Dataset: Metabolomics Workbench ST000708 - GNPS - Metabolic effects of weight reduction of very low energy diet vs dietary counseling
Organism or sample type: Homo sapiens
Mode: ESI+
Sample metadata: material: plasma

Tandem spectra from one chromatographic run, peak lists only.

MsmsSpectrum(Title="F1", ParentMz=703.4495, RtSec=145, productMz=[184.0785, 459.2110, 510.7868, 561.8485, 562.2904, 562.3279, 562.8126, 562.8578, 659.4339, 703.4421], ab=[4, 6, 24, 7, 7, 68, 7, 12, 49, 100])

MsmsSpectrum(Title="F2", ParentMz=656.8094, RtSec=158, productMz=[525.1809, 581.2450, 583.2493, 637.3079, 638.2980, 639.3099, 640.3137, 648.2970, 654.3276, 656.8093], ab=[11, 50, 32, 100, 11, 75, 25, 8, 13, 21])

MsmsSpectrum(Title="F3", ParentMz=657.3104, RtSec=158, productMz=[527.1852, 528.1874, 581.2458, 582.2359, 583.2542, 584.2533, 637.3073, 638.3130, 639.3066, 640.3134], ab=[4, 4, 3, 4, 7, 32, 12, 14, 3, 100])

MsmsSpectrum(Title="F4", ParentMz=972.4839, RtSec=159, productMz=[581.2411, 637.3051, 638.3039, 654.3286, 655.3427, 972.4800], ab=[16, 100, 7, 28, 2, 16])

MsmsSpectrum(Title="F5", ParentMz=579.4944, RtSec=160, productMz=[95.0836, 171.1034, 185.1221, 403.3386, 419.3817, 519.4035, 543.4783, 544.4668, 561.4828, 579.4973], ab=[2, 3, 2, 3, 2, 5, 8, 2, 51, 100])

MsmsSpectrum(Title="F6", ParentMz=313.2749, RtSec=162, productMz=[57.0742, 65.0394, 85.1035, 91.0545, 109.1017, 121.0277, 149.0236, 205.0871, 271.1880, 313.2723], ab=[3, 2, 3, 45, 1, 2, 54, 13, 2, 100])

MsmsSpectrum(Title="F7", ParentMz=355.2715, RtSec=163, productMz=[109.1064, 127.1092, 130.9385, 229.0329, 234.9240, 320.2614, 337.3100, 338.3347, 355.2706], ab=[3, 5, 2, 5, 2, 5, 9, 2, 100])

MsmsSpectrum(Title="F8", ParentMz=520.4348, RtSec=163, productMz=[205.1560, 223.1720, 239.1607, 240.1673, 279.2312, 304.2299, 467.3928, 485.4057, 503.4066, 520.4333], ab=[6, 8, 15, 11, 12, 11, 11, 14, 100, 33])

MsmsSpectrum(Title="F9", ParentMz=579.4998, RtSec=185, productMz=[171.1006, 293.2441, 401.3356, 459.1682, 519.1767, 519.2086, 525.4641, 543.4719, 561.4821, 579.4980], ab=[2, 2, 2, 2, 2, 2, 6, 6, 41, 100])

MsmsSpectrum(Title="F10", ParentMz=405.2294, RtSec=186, productMz=[95.0864, 97.1084, 241.0233, 322.1921, 323.2263, 345.2243, 364.2480, 387.3228, 387.3510, 405.2300], ab=[2, 2, 3, 5, 32, 8, 2, 2, 4, 100])

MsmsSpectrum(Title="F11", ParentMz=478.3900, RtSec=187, productMz=[88.1130, 107.0726, 183.9493, 355.0951, 443.3858, 461.2488, 461.3670, 478.3937], ab=[88, 6, 4, 3, 6, 12, 6, 100])

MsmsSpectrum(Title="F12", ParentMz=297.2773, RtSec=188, productMz=[57.0733, 149.0264, 166.0065, 196.1413, 214.1570, 237.1275, 255.1564, 279.2759, 280.1608, 280.2463], ab=[24, 50, 36, 29, 77, 28, 37, 23, 100, 23])

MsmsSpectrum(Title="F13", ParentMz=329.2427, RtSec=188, productMz=[80.9717, 98.9845, 174.9916, 176.9905, 178.2249, 183.0722, 251.0022, 252.9998, 312.3174, 329.2432], ab=[2, 32, 12, 9, 1, 1, 7, 15, 1, 100])

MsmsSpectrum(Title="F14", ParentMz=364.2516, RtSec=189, productMz=[71.0877, 255.2537, 255.2692, 323.2005, 323.2262, 327.2895, 328.2924, 329.2533, 329.2961, 347.3040], ab=[4, 10, 9, 4, 90, 10, 7, 6, 100, 57])

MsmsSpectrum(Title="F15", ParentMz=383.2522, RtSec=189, productMz=[323.2271, 341.2304, 383.2535], ab=[100, 3, 43])

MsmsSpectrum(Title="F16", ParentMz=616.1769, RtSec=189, productMz=[281.2491, 496.1878, 498.1591, 557.1641, 599.5269, 614.1875, 616.1788], ab=[2, 1, 3, 12, 2, 2, 100])

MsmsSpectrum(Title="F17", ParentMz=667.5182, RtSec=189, productMz=[309.2101, 323.2271, 383.2492, 383.2675, 415.2679, 607.4970, 665.3806, 667.5182], ab=[18, 12, 3, 1, 1, 7, 1, 100])

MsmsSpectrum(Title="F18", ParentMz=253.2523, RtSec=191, productMz=[98.9809, 102.0619, 152.0326, 155.0846, 169.0941, 180.1105, 211.0745, 211.0899, 211.1543, 236.1662], ab=[13, 13, 12, 12, 13, 40, 15, 19, 58, 100])

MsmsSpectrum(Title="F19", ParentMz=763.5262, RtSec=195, productMz=[309.2060, 309.2157, 401.2590, 419.2317, 635.4875, 653.4903, 653.5148, 690.4617, 727.5422, 763.5173], ab=[8, 6, 7, 8, 10, 12, 10, 8, 19, 100])

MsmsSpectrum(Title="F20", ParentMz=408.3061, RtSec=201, productMz=[71.0880, 113.1330, 149.0231, 167.0360, 221.1743, 250.1797, 261.1467, 279.1588, 362.3026, 391.2874], ab=[3, 3, 100, 12, 9, 14, 4, 6, 4, 28])

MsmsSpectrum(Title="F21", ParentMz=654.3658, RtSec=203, productMz=[353.1885, 581.2747, 637.3411, 654.3647], ab=[5, 13, 100, 19])

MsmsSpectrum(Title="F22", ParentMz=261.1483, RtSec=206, productMz=[98.9758, 99.9810, 140.0062, 140.9664, 141.0031, 158.9981, 159.9906, 160.0390, 201.0336, 201.0636], ab=[100, 53, 30, 12, 23, 14, 15, 18, 29, 29])

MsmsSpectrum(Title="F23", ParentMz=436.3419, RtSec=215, productMz=[149.0235, 167.0341, 213.9362, 261.1527, 271.9590, 279.1609, 391.2864, 419.3043, 419.3303, 436.3471], ab=[73, 19, 14, 6, 7, 10, 87, 10, 6, 100])

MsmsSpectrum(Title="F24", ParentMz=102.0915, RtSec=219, productMz=[58.0697, 60.0478, 60.0844, 102.0935], ab=[3, 100, 10, 58])

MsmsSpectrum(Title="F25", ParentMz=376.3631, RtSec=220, productMz=[57.0733, 71.0882, 85.1014, 95.0871, 123.1181, 267.2673, 285.2771, 341.3052, 359.3161], ab=[3, 3, 2, 3, 2, 17, 6, 100, 59])

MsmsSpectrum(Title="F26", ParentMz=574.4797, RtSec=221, productMz=[277.2185, 279.2327, 295.2215, 373.2999, 487.3810, 514.3309, 521.4379, 539.4473, 539.4907, 557.4543], ab=[28, 19, 5, 7, 4, 4, 12, 21, 9, 100])

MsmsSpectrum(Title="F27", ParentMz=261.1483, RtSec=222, productMz=[98.9766, 99.9798, 140.0025, 141.0076, 159.0009, 159.0310, 159.9969, 160.0361, 201.0675, 201.0992], ab=[100, 20, 29, 22, 7, 21, 15, 38, 17, 7])

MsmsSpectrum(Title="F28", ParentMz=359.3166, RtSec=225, productMz=[153.0677, 214.9686, 238.9804, 267.2662, 267.2765, 285.2747, 298.9489, 341.3054, 342.0978, 359.3116], ab=[6, 4, 4, 7, 15, 7, 9, 100, 65, 81])

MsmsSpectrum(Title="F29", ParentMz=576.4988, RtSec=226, productMz=[261.2185, 279.2310, 305.2431, 447.3442, 475.3704, 523.4515, 541.4614, 559.4748, 576.4933], ab=[2, 32, 2, 3, 2, 8, 15, 100, 82])

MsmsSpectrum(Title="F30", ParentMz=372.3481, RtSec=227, productMz=[88.0760, 229.0382, 235.1167, 263.2753, 311.2927, 319.2974, 323.2921, 337.3153, 355.1095, 372.3479], ab=[7, 3, 2, 2, 28, 3, 3, 3, 31, 100])
